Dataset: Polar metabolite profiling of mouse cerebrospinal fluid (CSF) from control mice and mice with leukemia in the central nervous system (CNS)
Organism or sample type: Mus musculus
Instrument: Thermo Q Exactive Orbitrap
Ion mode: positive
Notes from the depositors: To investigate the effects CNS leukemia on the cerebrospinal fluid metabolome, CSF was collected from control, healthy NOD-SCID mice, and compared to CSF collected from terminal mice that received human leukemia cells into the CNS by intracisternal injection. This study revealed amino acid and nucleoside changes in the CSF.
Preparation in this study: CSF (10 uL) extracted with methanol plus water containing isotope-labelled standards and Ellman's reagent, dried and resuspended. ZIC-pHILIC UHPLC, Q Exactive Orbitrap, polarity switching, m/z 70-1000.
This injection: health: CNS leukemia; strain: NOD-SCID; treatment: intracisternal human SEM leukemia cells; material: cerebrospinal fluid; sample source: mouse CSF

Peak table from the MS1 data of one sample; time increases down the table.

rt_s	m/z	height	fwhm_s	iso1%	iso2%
387	126.074	4.5e5	65	-	-
387	199.063	4.3e5	19	-	-
387	250.109	3.9e5	19	-	-
387	630.047	2.6e5	10	-	-
387	80.049	2.5e5	32	-	-
387	248.093	1.9e5	13	-	-
387	270.108	1.9e5	32	-	-
389	131.081	1.5e6	57	-	-
389	102.050	5.0e5	21	-	-
389	175.107	4.4e5	41	-	-
389	230.102	4.2e5	49	-	-
389	341.154	3.3e5	25	-	-
389	173.044	2.8e5	25	-	-
389	164.082	2.8e5	25	-	-
389	358.197	2.6e5	25	-	-
390	202.095	2.8e5	65	-	-
390	161.165	2.1e5	33	-	-
390	141.071	2.0e5	10	-	-
392	193.118	1.8e6	17	-	-
392	112.050	9.5e5	21	-	-
392	244.092	8.4e5	22	-	-
392	160.073	3.7e5	17	-	-
392	143.034	3.4e5	35	-	-
392	159.083	3.0e5	13	-	-
394	113.071	2.4e6	43	-	-
394	127.086	1.1e6	6	-	-
394	194.102	5.9e5	52	-	-
394	148.087	4.4e5	33	-	-
394	208.108	3.9e5	51	-	-
394	136.087	3.1e5	38	-	-
394	223.107	2.9e5	32	-	-
394	125.023	2.8e5	27	-	-
394	257.093	2.4e5	10	-	-
394	214.082	2.2e5	13	-	-
394	266.113	2.1e5	14	-	-
394	268.081	2.1e5	14	-	-
394	235.107	1.9e5	14	-	-
395	160.060	1.1e6	33	-	-
395	204.134	8.0e5	21	-	-
395	233.084	4.7e5	44	-	-
395	141.060	2.4e5	10	-	-
397	367.143	1.7e6	22	23	-
397	178.107	6.6e5	21	-	-
397	365.127	4.3e5	21	-	-
397	116.107	4.2e5	29	-	-
397	320.114	3.7e5	25	-	-
397	124.058	3.3e5	19	-	-
398	197.055	1.2e6	44	-	-
398	113.023	7.0e5	30	-	-
398	160.108	5.5e5	14	-	-
398	102.059	5.4e5	16	-	-
398	351.139	4.2e5	21	-	-
398	292.119	3.8e5	14	-	-
398	163.071	3.2e5	25	-	-
400	162.112	4.2e5	27	-	-
400	156.029	3.1e5	41	-	-
400	286.103	2.2e5	40	-	-
400	75.093	1.5e5	13	-	-
401	224.112	1.8e6	29	-	-
401	120.102	8.3e5	16	-	-
401	188.128	4.2e5	27	-	-
401	220.117	1.7e5	8	-	-
403	134.081	2.3e6	25	-	-
403	247.128	1.5e6	21	11	-
403	162.095	3.9e5	40	-	-
403	152.107	2.5e5	13	-	-
403	189.123	2.0e5	11	-	-
405	127.039	9.9e5	24	-	-
405	188.103	3.9e5	33	-	-
405	185.100	2.3e5	11	-	-
405	290.134	1.8e5	17	-	-
406	263.123	9.5e5	56	-	-
406	307.121	7.7e5	17	-	-
406	230.186	5.7e5	11	-	-
406	185.083	2.3e5	19	-	-
406	182.165	1.8e5	22	-	-
406	378.102	1.7e5	11	-	-
408	153.066	2.4e6	41	-	-
408	269.113	1.5e6	21	13	-
408	201.050	5.3e5	45	-	-
408	145.049	5.0e5	24	-	-
408	277.139	4.5e5	22	-	-
408	157.133	2.8e5	46	-	-
408	135.091	2.3e5	6	-	-
408	306.108	2.3e5	22	-	-
408	140.034	1.9e5	16	-	-
408	311.087	1.5e5	11	-	-
408	289.055	1.5e5	16	-	-
408	367.059	1.5e5	14	-	-
409	269.124	9.1e5	24	-	-
409	188.055	4.2e5	18	-	-
409	125.107	4.0e5	81	-	-
409	436.341	2.8e5	32	-	-
409	381.093	2.8e5	41	-	-
409	144.138	2.4e5	32	-	-
409	207.076	2.1e5	33	-	-
409	187.079	1.9e5	21	-	-
411	172.108	1.8e6	33	-	-
411	160.097	1.5e6	22	-	-
411	305.133	1.3e6	48	18	-
